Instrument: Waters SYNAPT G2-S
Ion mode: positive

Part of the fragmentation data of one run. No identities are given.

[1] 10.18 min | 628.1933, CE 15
strong (>30%): 207.033 267.000 281.051 355.070 356.071
medium (5-30%): 73.047 208.034 223.064 225.043 268.000 268.997 282.052 283.048 285.010 341.017 342.019 343.013 357.068 358.067 371.101 429.089
weak (<5%): 372.105 373.102

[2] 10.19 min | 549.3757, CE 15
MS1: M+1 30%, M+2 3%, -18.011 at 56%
strong (>30%): 549.376
weak (<5%): 82.074 145.101 149.108 157.104 175.150 194.121 211.094 266.994 281.047 298.349 413.825 446.818 477.289 531.520

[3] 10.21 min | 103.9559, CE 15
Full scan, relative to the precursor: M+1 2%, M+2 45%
strong (>30%): 53.979 57.026 63.898 73.030 82.015 85.927 87.028 90.876 91.020 93.984 95.021
medium (5-30%): 51.915 51.918 57.948 57.998 58.999 68.063 69.043 72.052 81.107 81.874 83.114 92.127

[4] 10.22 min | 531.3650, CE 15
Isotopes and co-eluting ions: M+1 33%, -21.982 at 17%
strong (>30%): 531.365
weak (<5%): 97.067 98.099 119.084 123.119 135.116 137.096 137.174 147.119 179.005 179.111 195.101 195.176 199.133 222.119 227.045 246.851 249.079 251.127 265.248 274.037 299.219 339.278 342.276 349.135 373.376 385.829 405.914 431.753 433.295 438.374 456.348 470.356 479.732 483.860 496.461

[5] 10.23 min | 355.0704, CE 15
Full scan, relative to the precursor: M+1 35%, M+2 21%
strong (>30%): 250.967 267.000
medium (5-30%): 73.047 157.103 178.966 189.092 222.938 250.973 251.967 252.949 267.999 268.977 268.999 324.982 326.968 355.070
weak (<5%): 103.076 107.071 131.061 133.103 179.963 324.989 325.981

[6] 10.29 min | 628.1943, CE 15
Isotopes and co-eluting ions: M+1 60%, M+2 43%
strong (>30%): 207.033 266.999 281.052 355.070 356.071
medium (5-30%): 73.047 149.046 208.034 223.064 224.064 225.043 265.021 268.000 268.996 282.052 283.049 341.018 342.019 343.015 357.069 371.102 372.102 429.088
weak (<5%): 147.066 209.030 285.010 358.068 373.100

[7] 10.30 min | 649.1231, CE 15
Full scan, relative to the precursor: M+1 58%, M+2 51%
strong (>30%): 649.124
weak (<5%): 89.060 184.076 221.084 237.083 299.183 336.160 340.293 342.239 350.435 396.321 414.344 429.094 433.130 453.258 460.275 469.348 490.529 521.392 523.730 524.792 584.901 588.512 590.902 603.508 606.517 615.325 629.525 630.331 631.468 634.483 647.461 647.486

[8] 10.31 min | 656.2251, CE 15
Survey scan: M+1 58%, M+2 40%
strong (>30%): 266.995 355.069
medium (5-30%): 110.105 151.078 157.103 177.116 207.032 223.059 223.068 262.330 264.188 267.994 281.054 282.047 290.850 319.148 319.220 341.019 356.072 356.078 357.073 378.301 386.268 429.089 467.374 486.331 499.227 499.236 499.247 517.334 555.299 587.700 605.485 611.367 631.006 641.529

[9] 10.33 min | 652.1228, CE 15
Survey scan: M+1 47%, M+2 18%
strong (>30%): 652.123
medium (5-30%): 105.070 133.086 171.116 184.074 198.989 201.048 264.267 268.171 283.260 284.264 295.235 295.263 309.282 310.258 317.214 358.936 363.181 369.144 384.247 398.265 405.150 418.196 519.399 535.232 536.346 553.470 565.365 566.707 567.274 593.159 611.387 615.578 627.817 637.465 650.436

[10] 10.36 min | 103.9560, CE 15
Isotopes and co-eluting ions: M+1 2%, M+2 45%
strong (>30%): 56.876 92.992 93.058 101.306
medium (5-30%): 60.293 82.134 87.742

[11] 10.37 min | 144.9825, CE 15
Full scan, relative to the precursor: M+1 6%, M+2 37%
strong (>30%): 103.957 105.953
medium (5-30%): 62.930 64.928 74.934 83.029 94.087 104.047 115.056 129.070 132.079 132.084

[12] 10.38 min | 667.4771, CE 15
strong (>30%): 207.028 331.188 333.200 443.178 521.443 617.527 620.473 624.931 649.510 667.467
medium (5-30%): 98.102 133.085 164.142 175.112 175.145 195.083 243.209 251.124 260.211 283.261 284.157 311.294 337.272 366.067 367.311 397.293 429.087 443.763 474.319 527.414 545.772 609.380 613.473 614.490 650.995

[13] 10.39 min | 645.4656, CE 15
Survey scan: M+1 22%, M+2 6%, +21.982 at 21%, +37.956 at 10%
strong (>30%): 645.464
medium (5-30%): 111.027 127.109 135.119 137.063 183.114 195.072 214.866 243.211 273.185 310.308 337.232 347.136 366.288 374.959 377.128 386.353 394.260 401.232 429.165 465.262 479.996 501.549 507.322 516.383 517.219 528.651 538.128 567.350 568.608 589.622 615.746 629.469 629.481 630.479 631.432

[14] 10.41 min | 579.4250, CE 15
strong (>30%): 57.071 60.987 73.028 80.055 83.088 85.102 86.994 89.061 91.047 91.056 115.034 133.085 142.031 144.850 227.205 229.966 242.032 281.139 290.951 297.280 337.273 348.179 368.923 369.115 376.040 421.671 424.360 436.464 437.853 437.992 439.077 448.309 459.328 491.236 498.376 536.460

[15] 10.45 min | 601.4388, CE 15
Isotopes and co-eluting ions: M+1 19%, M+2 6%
strong (>30%): 77.039 81.070 117.093 120.087 125.096 161.132 177.112 206.172 260.129 264.271 271.212 306.351 311.294 321.317 326.279 341.247 344.966 415.298 418.299 422.854 425.326 425.363 432.266 439.350 441.361 447.322 453.342 453.351 455.430 506.426 512.345 518.946 537.042 537.260 549.463 601.441

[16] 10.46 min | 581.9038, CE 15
strong (>30%): 79.055 87.954 98.921 121.100 135.093 149.094 165.131 184.974 189.105 204.082 206.154 228.206 233.178 239.104 245.113 263.180 283.255 286.124 291.166 299.089 307.259 314.278 335.364 357.301 386.094 421.309 449.702 458.325 496.075 497.344 508.430 524.170 531.398 537.430 543.404 548.393

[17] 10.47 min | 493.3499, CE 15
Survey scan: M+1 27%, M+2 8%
strong (>30%): 89.035 109.101 117.061 119.086 123.118 133.086 141.104 151.039 155.086 173.114 181.157 203.167 308.238 327.075 371.227 375.031 377.208 434.345 479.230 493.350
medium (5-30%): 87.043 177.076 210.091 223.149 336.085 353.232 356.083 399.251 411.171 421.241 432.003 435.289 439.205 441.159 477.423 477.466

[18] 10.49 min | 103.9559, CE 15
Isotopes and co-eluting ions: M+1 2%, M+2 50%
strong (>30%): 52.069 55.938 60.886 61.898 62.966 63.922 63.952 63.978 65.947 66.947 67.005 69.049 69.090 69.984 74.029 74.962 75.011 77.029 80.056 86.928 95.099 97.965 98.892 98.946
medium (5-30%): 54.909 55.924 62.899 62.907 79.084

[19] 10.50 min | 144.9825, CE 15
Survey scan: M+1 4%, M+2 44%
strong (>30%): 62.927 103.956 104.955 105.080 105.955
medium (5-30%): 62.930 81.070 95.993 103.056 103.949 104.959 105.948 106.129 108.054 117.069 119.082 121.966 125.051 131.077 132.079

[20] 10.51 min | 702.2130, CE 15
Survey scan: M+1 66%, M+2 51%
strong (>30%): 207.033 266.999 281.052 341.018 355.070 356.071 429.090
medium (5-30%): 73.047 147.065 149.045 208.034 209.032 223.064 224.065 268.000 268.997 282.053 283.050 297.084 324.987 342.020 343.019 357.067 371.102 372.103 373.100 430.089 431.086 445.121
weak (<5%): 285.006

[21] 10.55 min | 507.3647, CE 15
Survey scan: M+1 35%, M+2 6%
strong (>30%): 507.367
weak (<5%): 65.066 68.882 69.072 72.044 75.918 116.031 116.136 139.146 147.009 157.831 169.067 169.127 184.935 195.103 214.832 226.945 235.132 241.162 283.264 298.177 337.779 344.261 391.940 400.363 406.909 407.061 433.657 439.655 445.959 448.497 453.258 457.798 468.352 485.935 504.171

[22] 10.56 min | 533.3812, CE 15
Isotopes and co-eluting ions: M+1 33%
strong (>30%): 533.382
weak (<5%): 81.071 96.087 111.081 129.901 147.085 149.134 169.103 181.053 190.998 195.101 198.133 221.084 225.096 238.258 239.058 251.125 266.141 277.163 281.052 316.759 339.287 339.295 341.311 363.053 378.781 415.034 421.183 444.903 448.368 462.772 475.355 478.345 479.233 498.544 527.151

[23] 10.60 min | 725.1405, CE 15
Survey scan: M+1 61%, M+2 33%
strong (>30%): 709.539 725.137
medium (5-30%): 87.043 133.015 135.029 175.150 177.991 181.102 222.144 264.140 265.159 265.255 266.998 294.285 299.728 321.141 337.100 340.298 344.886 367.151 373.238 481.434 496.340 496.401 506.089 524.367 577.510 624.039 647.480 671.507 685.439 697.142 698.809 709.519 710.589

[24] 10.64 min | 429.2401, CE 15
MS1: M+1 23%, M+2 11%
strong (>30%): 79.914 99.916 103.073 105.072 110.907 118.997 128.854 135.029 135.098 140.050 151.145 151.869 152.808 157.092 182.043 188.988 207.799 225.041 287.789 294.338 302.272 310.010 311.293 319.875 324.987 330.071 335.256 341.017 361.864 363.399 363.685 385.091 388.115 413.252 421.264 425.347

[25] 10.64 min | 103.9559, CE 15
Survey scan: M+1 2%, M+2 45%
strong (>30%): 67.506

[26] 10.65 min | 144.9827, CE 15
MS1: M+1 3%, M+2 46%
strong (>30%): 103.956 105.954
medium (5-30%): 62.930 73.957 74.102 104.051 105.071 106.031 127.068 128.051 131.074 132.079

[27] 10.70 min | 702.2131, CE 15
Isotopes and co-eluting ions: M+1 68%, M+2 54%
strong (>30%): 207.033 266.999 281.051 341.018 355.071 356.070
medium (5-30%): 73.047 147.066 149.045 208.033 223.064 224.066 265.020 268.001 268.997 282.052 283.049 342.018 343.016 357.068 371.100 429.088 430.090 431.085 445.120
weak (<5%): 225.043 372.109 446.121

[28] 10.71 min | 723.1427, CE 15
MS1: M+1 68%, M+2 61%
strong (>30%): 723.145
medium (5-30%): 231.102 425.330 489.334 608.268 647.325 686.357
weak (<5%): 87.044 117.092 135.029 184.072 218.119 288.115 303.164 339.290 348.258 359.750 389.305 411.803 455.960 469.311 473.363 502.933 503.109 505.340 541.069 547.921 549.484 584.272 625.536 676.529 680.434 681.050

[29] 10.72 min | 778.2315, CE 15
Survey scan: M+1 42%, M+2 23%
strong (>30%): 207.033 267.000 281.052 341.018 342.018 355.071 356.071 357.070 429.088
medium (5-30%): 73.046 147.067 208.036 209.029 223.064 268.000 268.998 282.048 282.053 283.049 283.061 343.017 344.019 355.062 358.066 371.098 372.102 373.094 375.102 415.035 417.036 430.089 431.086 445.120 448.118 504.107 657.370

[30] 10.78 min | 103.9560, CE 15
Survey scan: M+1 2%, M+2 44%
strong (>30%): 54.020 54.085 56.976 58.928 62.077 62.091 63.026 64.024 65.014 66.958 74.998 80.988 83.067 84.067 85.876 88.883 89.088 89.910 90.874 101.139
medium (5-30%): 78.913 81.105 81.944 83.901 95.078
